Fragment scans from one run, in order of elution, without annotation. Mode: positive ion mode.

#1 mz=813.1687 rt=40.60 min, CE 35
	271.1890 : 4
	317.1930 : 17
	359.2589 : 5
	433.1500 : 5
	547.2381 : 7
	565.1512 : 100
	589.2538 : 3
	607.1321 : 4
	681.2597 : 7
	795.2465 : 6

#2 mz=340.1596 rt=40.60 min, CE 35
	104.9669 : 3
	126.9370 : 3
	207.1982 : 3
	231.1503 : 30
	249.1161 : 10
	287.1028 : 21
	304.3011 : 12
	304.9470 : 100

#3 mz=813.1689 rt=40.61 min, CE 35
	271.0196 : 4
	317.0662 : 19
	359.2233 : 6
	433.1827 : 6
	479.1638 : 3
	547.2031 : 7
	565.1630 : 100
	607.2338 : 5
	681.2100 : 6
	795.1782 : 5

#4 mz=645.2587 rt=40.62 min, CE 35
	483.2339 : 19
	513.1926 : 34
	553.1694 : 23
	555.3251 : 20
	585.2790 : 32
	599.0540 : 21
	609.2955 : 19
	626.2854 : 96
	627.2272 : 100
	636.3002 : 19

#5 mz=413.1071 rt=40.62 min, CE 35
	147.0318 : 4
	359.0801 : 4
	377.1389 : 15
	394.3913 : 14
	395.1173 : 100

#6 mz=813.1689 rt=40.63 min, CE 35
	271.0952 : 4
	317.1261 : 18
	359.1572 : 6
	433.1606 : 4
	547.2076 : 8
	565.1619 : 100
	589.1936 : 4
	607.1427 : 5
	681.2017 : 6
	795.1320 : 6

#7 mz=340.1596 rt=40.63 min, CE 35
	104.9832 : 4
	127.0226 : 4
	207.0259 : 3
	230.9934 : 36
	249.0010 : 12
	287.1232 : 19
	304.3186 : 11
	304.9437 : 100

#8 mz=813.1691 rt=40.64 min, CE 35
	271.1470 : 3
	317.1638 : 23
	359.2407 : 6
	433.2243 : 4
	547.2254 : 9
	565.1744 : 100
	589.1303 : 3
	607.0914 : 5
	681.3419 : 3
	795.2744 : 5

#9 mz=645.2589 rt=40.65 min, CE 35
	469.0225 : 34
	480.5349 : 27
	481.2357 : 25
	553.0308 : 31
	557.4087 : 23
	583.4681 : 26
	601.0148 : 38
	626.3107 : 68
	627.3730 : 100
	635.9188 : 23

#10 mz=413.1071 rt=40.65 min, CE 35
	147.0727 : 4
	359.1048 : 2
	377.1395 : 9
	394.9997 : 100

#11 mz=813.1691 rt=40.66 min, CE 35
	271.1561 : 4
	317.1164 : 21
	359.2070 : 6
	433.1549 : 5
	547.1610 : 9
	565.1808 : 100
	589.2919 : 4
	607.0952 : 6
	681.2292 : 6
	795.1354 : 7

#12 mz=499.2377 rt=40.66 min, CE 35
	271.1787 : 14
	289.2401 : 25
	290.1679 : 20
	291.1119 : 21
	333.0549 : 12
	334.2083 : 15
	335.1965 : 20
	454.1516 : 25
	455.2063 : 100
	481.2946 : 26

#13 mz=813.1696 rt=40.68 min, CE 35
	271.1368 : 3
	317.0787 : 23
	359.2245 : 7
	433.2053 : 4
	547.1729 : 8
	565.1744 : 100
	589.3077 : 3
	607.2149 : 6
	681.2402 : 3
	795.2598 : 6

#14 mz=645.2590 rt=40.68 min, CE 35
	465.4819 : 23
	483.4105 : 32
	513.3065 : 30
	527.5917 : 19
	557.1545 : 29
	559.1591 : 22
	601.2779 : 19
	612.3934 : 25
	626.3431 : 62
	627.3874 : 100

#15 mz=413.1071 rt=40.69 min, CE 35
	147.0489 : 6
	165.1031 : 2
	359.0534 : 4
	377.0125 : 13
	395.1105 : 100

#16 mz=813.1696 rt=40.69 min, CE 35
	271.1101 : 4
	317.0941 : 23
	359.2343 : 6
	433.1342 : 5
	547.2565 : 11
	565.1399 : 100
	589.1848 : 4
	607.1935 : 7
	681.1578 : 5
	795.1799 : 8

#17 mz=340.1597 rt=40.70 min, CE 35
	105.0086 : 4
	127.0295 : 3
	207.1246 : 3
	231.1312 : 31
	248.2792 : 3
	249.0384 : 12
	287.0447 : 20
	304.1931 : 10
	305.0158 : 100

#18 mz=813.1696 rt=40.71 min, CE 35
	317.0906 : 25
	359.1945 : 7
	433.2177 : 4
	479.1652 : 3
	547.1986 : 8
	565.1599 : 100
	589.3307 : 3
	607.2513 : 4
	681.2443 : 3
	795.3400 : 6

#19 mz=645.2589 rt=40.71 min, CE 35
	465.4009 : 29
	473.1414 : 23
	483.3153 : 32
	513.3843 : 42
	553.2488 : 23
	599.2463 : 24
	601.3300 : 24
	626.3589 : 51
	627.3964 : 100
	635.3314 : 27

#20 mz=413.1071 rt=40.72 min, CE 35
	147.0613 : 3
	359.1499 : 3
	377.0763 : 10
	395.0381 : 100

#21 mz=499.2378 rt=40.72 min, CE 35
	271.2568 : 14
	272.1964 : 15
	289.1550 : 24
	290.1830 : 20
	291.2441 : 21
	333.1462 : 15
	335.2400 : 20
	454.2273 : 36
	455.2931 : 100
	481.2549 : 26

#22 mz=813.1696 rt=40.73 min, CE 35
	271.1614 : 4
	317.0807 : 25
	359.1822 : 8
	433.1295 : 6
	547.2087 : 10
	565.1715 : 100
	566.2504 : 7
	607.1269 : 7
	681.2209 : 6
	795.1657 : 9

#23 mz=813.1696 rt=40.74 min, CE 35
	271.0988 : 3
	317.1018 : 31
	359.2184 : 8
	433.2010 : 4
	547.1628 : 11
	565.1584 : 100
	589.2733 : 4
	607.1932 : 6
	681.2333 : 4
	795.2567 : 7

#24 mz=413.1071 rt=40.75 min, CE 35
	146.9636 : 4
	358.9267 : 2
	377.0449 : 11
	395.0380 : 100

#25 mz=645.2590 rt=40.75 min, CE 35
	359.0161 : 25
	483.4798 : 26
	513.2434 : 58
	552.6336 : 26
	553.4382 : 23
	599.0786 : 45
	601.3787 : 22
	612.8770 : 27
	626.4637 : 100
	627.3528 : 85

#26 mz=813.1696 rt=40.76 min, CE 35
	271.1365 : 5
	317.0948 : 29
	359.1005 : 10
	433.2989 : 6
	547.2567 : 12
	565.1670 : 100
	566.2093 : 9
	607.1512 : 7
	681.2220 : 8
	795.1226 : 8

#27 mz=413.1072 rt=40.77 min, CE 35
	146.9820 : 5
	359.0730 : 3
	377.0994 : 13
	395.0281 : 100

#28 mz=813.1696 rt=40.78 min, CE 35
	271.1206 : 3
	317.1729 : 34
	359.2352 : 8
	433.2307 : 4
	547.2285 : 9
	565.1404 : 100
	589.1949 : 4
	607.1927 : 5
	681.2729 : 4
	795.1349 : 7

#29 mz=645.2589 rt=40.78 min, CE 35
	469.1583 : 26
	497.0985 : 36
	512.5849 : 43
	513.4084 : 49
	526.9321 : 26
	599.2173 : 52
	600.8320 : 31
	612.8177 : 43
	626.3052 : 65
	627.4508 : 100

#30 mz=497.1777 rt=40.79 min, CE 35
	187.1399 : 2
	235.1217 : 5
	253.1138 : 12
	271.1419 : 33
	289.2438 : 60
	315.0951 : 6
	333.2088 : 29
	453.2099 : 100
	479.3485 : 3

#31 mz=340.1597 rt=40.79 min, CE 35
	104.9301 : 4
	126.9897 : 5
	147.0354 : 2
	148.0390 : 4
	207.0441 : 7
	230.9751 : 32
	248.9379 : 15
	287.0203 : 22
	304.2120 : 15
	305.0367 : 100

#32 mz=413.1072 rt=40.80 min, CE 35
	146.9904 : 5
	165.0659 : 2
	359.0158 : 3
	375.3816 : 2
	377.2022 : 12
	395.1155 : 100

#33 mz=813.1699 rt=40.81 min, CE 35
	317.1584 : 39
	359.1592 : 10
	433.1668 : 5
	547.2007 : 11
	565.0990 : 100
	589.1364 : 5
	607.0612 : 5
	681.1887 : 5
	777.1292 : 5
	795.2748 : 7

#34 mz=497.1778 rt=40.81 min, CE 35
	187.0944 : 2
	235.1758 : 3
	253.2220 : 12
	271.1204 : 28
	289.1590 : 55
	315.1682 : 7
	333.2093 : 30
	453.1920 : 100
	479.3980 : 3

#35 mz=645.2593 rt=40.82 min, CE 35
	436.7547 : 19
	465.3925 : 16
	469.1008 : 25
	483.2563 : 16
	513.2917 : 54
	557.1378 : 20
	599.2396 : 30
	601.2422 : 20
	626.3787 : 49
	627.4467 : 100

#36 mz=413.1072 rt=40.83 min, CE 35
	147.0643 : 3
	377.1201 : 8
	395.0025 : 100

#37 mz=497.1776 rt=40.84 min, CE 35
	235.2060 : 4
	253.1781 : 10
	271.1464 : 25
	289.1400 : 53
	315.1905 : 6
	333.1565 : 28
	453.1929 : 100
	479.2337 : 4

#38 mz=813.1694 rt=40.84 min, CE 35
	271.1622 : 4
	317.0630 : 42
	359.1205 : 9
	433.1814 : 6
	547.3271 : 10
	565.2385 : 100
	607.1867 : 6
	681.4033 : 4
	794.8024 : 4
	795.4039 : 6

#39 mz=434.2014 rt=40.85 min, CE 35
	132.9792 : 15
	189.0740 : 26
	201.1337 : 28
	218.9789 : 24
	241.0043 : 14
	254.7700 : 85
	258.7599 : 62
	284.9543 : 100
	295.0096 : 90
	416.4709 : 15

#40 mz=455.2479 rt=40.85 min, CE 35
	207.0517 : 19
	274.9544 : 13
	289.1437 : 37
	290.1484 : 54
	293.1895 : 18
	323.0708 : 52
	389.1883 : 21
	411.2296 : 67
	436.4574 : 17
	437.2066 : 100

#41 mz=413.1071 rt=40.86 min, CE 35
	147.0889 : 4
	359.1721 : 2
	377.2502 : 9
	394.3734 : 16
	395.1121 : 100

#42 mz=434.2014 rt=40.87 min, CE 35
	132.9972 : 19
	189.1348 : 27
	201.0772 : 27
	219.0496 : 25
	254.9206 : 65
	258.2050 : 22
	258.8900 : 51
	285.0277 : 100
	295.0335 : 97
	416.4854 : 19

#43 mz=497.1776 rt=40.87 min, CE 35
	187.0425 : 2
	235.1403 : 5
	253.1841 : 11
	271.1018 : 29
	289.1958 : 60
	315.1901 : 7
	333.1952 : 29
	453.1739 : 100
	479.1734 : 4

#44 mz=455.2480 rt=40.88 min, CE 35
	207.1187 : 28
	275.0920 : 22
	289.1707 : 54
	290.1820 : 71
	293.3365 : 32
	323.1956 : 70
	389.3749 : 32
	411.2701 : 58
	436.3834 : 25
	437.2151 : 100

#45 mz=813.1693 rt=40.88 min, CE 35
	271.1098 : 4
	317.0445 : 41
	359.2192 : 10
	433.2672 : 6
	547.2936 : 15
	565.1950 : 100
	589.1570 : 4
	607.1257 : 6
	681.1446 : 4
	795.3449 : 9

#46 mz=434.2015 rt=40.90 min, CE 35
	189.0972 : 25
	201.0915 : 21
	219.0140 : 30
	240.9482 : 15
	254.8511 : 81
	258.1448 : 14
	258.7650 : 65
	284.9843 : 100
	294.3690 : 14
	294.9847 : 91

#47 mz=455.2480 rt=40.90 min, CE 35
	275.1747 : 18
	289.1747 : 49
	290.1852 : 57
	291.1663 : 19
	293.2422 : 18
	323.2458 : 79
	389.2009 : 48
	411.2594 : 53
	436.4511 : 16
	437.2241 : 100

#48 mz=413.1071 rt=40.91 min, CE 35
	147.0265 : 3
	331.0474 : 2
	358.9604 : 2
	369.2311 : 2
	377.1274 : 9
	395.0523 : 100

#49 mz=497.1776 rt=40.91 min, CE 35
	235.2282 : 5
	253.1571 : 12
	271.1421 : 29
	289.1454 : 53
	315.2161 : 5
	333.1646 : 29
	453.2263 : 100
	479.3231 : 4

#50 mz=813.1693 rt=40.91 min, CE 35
	271.2137 : 6
	302.1083 : 5
	317.1772 : 56
	359.2006 : 10
	433.1685 : 8
	547.2949 : 10
	565.2175 : 100
	607.1880 : 5
	681.2779 : 6
	795.3054 : 9

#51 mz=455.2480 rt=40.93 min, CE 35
	228.2542 : 20
	247.0753 : 26
	275.1231 : 23
	289.2027 : 34
	290.1938 : 54
	293.0854 : 38
	323.0348 : 90
	389.1797 : 37
	411.3628 : 56
	437.1743 : 100

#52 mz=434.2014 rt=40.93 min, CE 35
	133.0124 : 14
	189.0429 : 23
	201.0484 : 23
	219.0651 : 26
	241.0557 : 13
	254.8036 : 85
	258.7958 : 73
	284.9569 : 97
	295.0277 : 100
	416.7282 : 19

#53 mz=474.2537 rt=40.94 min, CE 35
	163.0384 : 100
	294.8895 : 5
	455.1505 : 2
	456.3329 : 5

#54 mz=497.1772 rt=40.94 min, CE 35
	205.1335 : 2
	235.1129 : 3
	253.1844 : 10
	271.1454 : 30
	289.1540 : 57
	315.1947 : 6
	333.1630 : 26
	453.1942 : 100
	479.2677 : 4

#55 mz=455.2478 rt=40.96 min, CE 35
	161.0120 : 28
	275.2348 : 27
	289.2745 : 29
	290.2628 : 39
	293.0789 : 86
	323.2321 : 78
	389.2478 : 35
	409.1949 : 23
	411.1352 : 39
	437.2246 : 100

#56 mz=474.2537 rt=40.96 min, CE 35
	163.1066 : 100
	294.9046 : 5
	322.9690 : 2
	324.6702 : 23
	456.4826 : 4

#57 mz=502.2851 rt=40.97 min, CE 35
	163.0696 : 100
	484.0951 : 3

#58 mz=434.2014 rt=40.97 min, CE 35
	133.0716 : 13
	189.1330 : 22
	201.1587 : 23
	219.1025 : 25
	240.9615 : 13
	254.9805 : 61
	258.2500 : 22
	258.8761 : 50
	284.9860 : 100
	295.0056 : 99

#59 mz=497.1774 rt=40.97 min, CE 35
	187.1685 : 3
	235.1970 : 4
	253.1667 : 10
	271.1846 : 29
	289.1413 : 57
	315.1469 : 5
	333.1577 : 31
	453.2268 : 100
	479.2895 : 5

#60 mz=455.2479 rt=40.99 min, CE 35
	179.0919 : 19
	275.1170 : 29
	289.2220 : 52
	290.3026 : 61
	293.1156 : 62
	323.1982 : 58
	389.3799 : 36
	411.3391 : 48
	436.5042 : 30
	437.1654 : 100

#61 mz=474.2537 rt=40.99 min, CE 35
	163.1009 : 100
	294.7338 : 8
	324.2273 : 9
	324.8459 : 20
	456.4862 : 5

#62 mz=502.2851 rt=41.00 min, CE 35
	163.0154 : 100
	294.9152 : 3
	324.6671 : 3
	484.0305 : 3

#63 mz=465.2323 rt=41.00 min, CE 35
	287.1985 : 13
	288.3336 : 9
	301.0556 : 9
	302.2463 : 9
	303.1220 : 100
	429.2574 : 18
	435.2384 : 20
	446.1593 : 13
	447.2435 : 75
	448.1810 : 11

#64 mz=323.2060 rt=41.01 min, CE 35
	161.0158 : 11
	251.0279 : 8
	256.9679 : 9
	259.1006 : 10
	262.9549 : 15
	275.0811 : 11
	277.1715 : 14
	291.1818 : 44
	295.2567 : 12
	305.1808 : 100

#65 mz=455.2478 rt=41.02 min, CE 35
	160.9020 : 20
	179.0903 : 17
	275.1653 : 24
	289.1728 : 42
	290.2411 : 45
	293.1235 : 44
	323.1188 : 33
	409.2352 : 15
	411.2599 : 45
	437.1009 : 100

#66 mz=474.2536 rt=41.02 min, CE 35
	163.0925 : 100
	294.1338 : 2
	294.9088 : 5
	324.0921 : 11
	324.9051 : 15
	455.2251 : 3
	456.3011 : 2

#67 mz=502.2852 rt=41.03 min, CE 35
	163.0084 : 100
	295.1702 : 4

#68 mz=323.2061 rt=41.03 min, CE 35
	146.9584 : 10
	160.9548 : 10
	262.9041 : 10
	274.0296 : 9
	277.1202 : 14
	287.2477 : 9
	291.2552 : 23
	295.1683 : 16
	305.1575 : 100
	308.2184 : 9

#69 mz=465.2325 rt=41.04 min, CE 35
	287.1719 : 9
	288.2141 : 10
	302.2783 : 7
	303.0912 : 100
	421.1960 : 13
	429.0764 : 19
	435.2161 : 16
	446.2838 : 18
	447.2216 : 44
	448.3760 : 7

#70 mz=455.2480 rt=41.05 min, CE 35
	160.9735 : 32
	179.0451 : 22
	275.2394 : 28
	289.1653 : 56
	290.1672 : 62
	293.1535 : 61
	322.9075 : 52
	411.2672 : 56
	436.4376 : 23
	437.3087 : 100

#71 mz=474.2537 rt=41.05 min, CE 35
	163.0388 : 100
	294.9670 : 6
	455.3194 : 4
	456.2509 : 2
	456.9371 : 3

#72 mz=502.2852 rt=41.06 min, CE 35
	163.0814 : 100
	370.4583 : 2
	484.1931 : 2

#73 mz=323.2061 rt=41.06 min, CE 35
	259.0957 : 10
	263.0922 : 11
	274.3372 : 10
	275.2405 : 9
	277.1688 : 11
	287.0483 : 9
	291.2391 : 35
	295.2834 : 13
	305.1807 : 100
	308.3295 : 11

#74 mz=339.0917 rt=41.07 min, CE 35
	118.9556 : 2
	146.9571 : 100
	321.0148 : 13

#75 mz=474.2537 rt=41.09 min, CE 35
	163.1010 : 100
	294.7729 : 6
	324.0842 : 7
	324.8065 : 16
	455.3582 : 3
	456.2908 : 4

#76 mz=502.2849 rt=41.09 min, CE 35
	163.0249 : 100
	294.9230 : 6
	324.7892 : 3
	370.1558 : 3
	483.4096 : 2
	484.2652 : 4
	492.7565 : 4

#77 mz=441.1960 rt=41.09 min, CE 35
	133.0230 : 2
	192.9960 : 100
	276.0667 : 4
	279.1551 : 2
	293.1700 : 2
	319.1649 : 2
	397.3013 : 4
	422.2983 : 3
	423.2332 : 16

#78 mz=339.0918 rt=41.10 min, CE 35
	118.9446 : 3
	146.9381 : 100
	321.1260 : 7

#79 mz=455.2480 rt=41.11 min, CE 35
	160.9661 : 19
	275.1631 : 23
	287.1358 : 20
	289.1352 : 58
	290.1518 : 75
	293.2308 : 38
	322.9329 : 28
	409.1265 : 24
	411.3220 : 60
	437.2561 : 100

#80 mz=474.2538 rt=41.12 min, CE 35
	163.0956 : 100
	295.0035 : 7
	455.2704 : 6
	456.4013 : 8

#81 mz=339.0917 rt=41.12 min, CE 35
	119.0207 : 3
	146.9678 : 100
	320.9824 : 11

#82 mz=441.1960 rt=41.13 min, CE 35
	132.9833 : 2
	192.9988 : 100
	276.0210 : 3
	279.0608 : 2
	397.2868 : 2
	400.0361 : 2
	405.1400 : 2
	423.1138 : 19

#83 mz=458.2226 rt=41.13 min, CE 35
	145.0498 : 6
	162.8974 : 15
	264.9969 : 7
	303.1130 : 5
	320.3953 : 19
	321.0477 : 71
	338.8258 : 100
	439.3136 : 7
	440.3117 : 7
	440.9630 : 6

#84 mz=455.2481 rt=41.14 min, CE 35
	160.9258 : 17
	275.2401 : 19
	289.1796 : 35
	290.2270 : 48
	291.3101 : 12
	293.2409 : 32
	322.9636 : 17
	409.0534 : 13
	411.3694 : 54
	437.1466 : 100

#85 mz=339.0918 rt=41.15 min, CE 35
	118.9987 : 3
	146.9501 : 100
	320.9991 : 10

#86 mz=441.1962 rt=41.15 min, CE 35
	132.9731 : 2
	193.0657 : 100
	276.0479 : 4
	279.2025 : 2
	308.7878 : 2
	399.8187 : 3
	405.3990 : 2
	422.4518 : 4
	423.2177 : 16

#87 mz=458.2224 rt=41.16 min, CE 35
	145.0020 : 7
	162.9389 : 21
	302.9058 : 8
	320.3647 : 37
	320.9880 : 76
	338.3452 : 21
	339.0506 : 100
	439.2287 : 12
	440.3258 : 11
	440.9387 : 7

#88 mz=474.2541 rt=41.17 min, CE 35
	163.0648 : 100
	294.3113 : 5
	295.1074 : 5
	324.2276 : 7
	324.8517 : 19
	428.1412 : 3
	429.1647 : 2
	455.3089 : 6
	456.3320 : 6
	457.0479 : 5

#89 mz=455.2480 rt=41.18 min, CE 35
	160.9081 : 13
	179.0900 : 17
	275.2762 : 31
	289.1278 : 21
	290.1635 : 17
	293.1020 : 37
	323.1279 : 13
	409.0778 : 13
	411.2795 : 67
	437.2580 : 100

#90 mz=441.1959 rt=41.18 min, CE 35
	193.0262 : 100
	276.0077 : 5
	278.9437 : 4
	309.1813 : 3
	397.1818 : 3
	400.1077 : 2
	422.4964 : 2
	423.2627 : 14

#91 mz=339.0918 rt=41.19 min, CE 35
	118.9648 : 3
	146.9450 : 100
	321.1398 : 6

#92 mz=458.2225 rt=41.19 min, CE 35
	144.9851 : 7
	163.0291 : 15
	264.9796 : 6
	302.9606 : 7
	320.3966 : 26
	321.0775 : 67
	338.8318 : 100
	413.1669 : 5
	439.2811 : 11
	448.3298 : 4

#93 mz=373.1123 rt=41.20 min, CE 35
	197.0723 : 20
	211.2114 : 16
	284.8876 : 21
	309.3283 : 21
	327.1726 : 27
	329.3359 : 15
	345.1884 : 25
	354.3532 : 65
	355.2459 : 100
	358.3878 : 16

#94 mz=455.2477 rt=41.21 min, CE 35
	275.2437 : 22
	287.1105 : 15
	289.2021 : 20
	290.2043 : 24
	293.0808 : 42
	305.1015 : 15
	409.1398 : 17
	411.3207 : 90
	436.2843 : 14
	437.2065 : 100

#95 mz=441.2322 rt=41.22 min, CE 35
	146.8717 : 4
	192.9786 : 100
	276.0770 : 6
	279.1447 : 5
	308.3419 : 2
	309.0455 : 8
	397.2168 : 2
	405.1659 : 3
	422.5048 : 3
	423.1930 : 13

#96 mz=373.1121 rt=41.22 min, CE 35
	177.0132 : 25
	191.0645 : 25
	247.2753 : 30
	251.0630 : 27
	327.3428 : 46
	328.2521 : 51
	329.1491 : 42
	345.3592 : 26
	355.3607 : 100
	358.6601 : 35

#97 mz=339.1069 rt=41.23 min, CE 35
	119.0220 : 3
	146.9935 : 100
	321.2171 : 11

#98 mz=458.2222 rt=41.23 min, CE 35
	145.0046 : 6
	162.9478 : 18
	295.1984 : 8
	302.9540 : 10
	320.1192 : 6
	320.9563 : 100
	338.4064 : 27
	339.0816 : 88
	413.1505 : 10
	439.2672 : 20

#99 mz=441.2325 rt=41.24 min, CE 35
	129.0898 : 3
	147.0019 : 5
	193.0401 : 100
	276.1002 : 5
	279.2021 : 5
	308.3361 : 4
	309.0429 : 12
	397.3626 : 4
	422.4217 : 4
	423.3060 : 18

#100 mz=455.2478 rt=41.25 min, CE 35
	160.8407 : 18
	275.2050 : 23
	287.2695 : 27
	293.2259 : 36
	322.9826 : 22
	409.1577 : 16
	411.3336 : 80
	436.4939 : 21
	437.2505 : 100
	446.3151 : 10

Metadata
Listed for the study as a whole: Petroselinum crispum, blank sample
Acquired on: LTQ-FT (Thermo Fisher Scientific)
Sample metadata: tissue: shoot; treatment: cultivation shelf grown, 15N labeled; cultivar: Paramount; organism: Petroselinum crispum
Dataset: LC-MS analysis of parsley
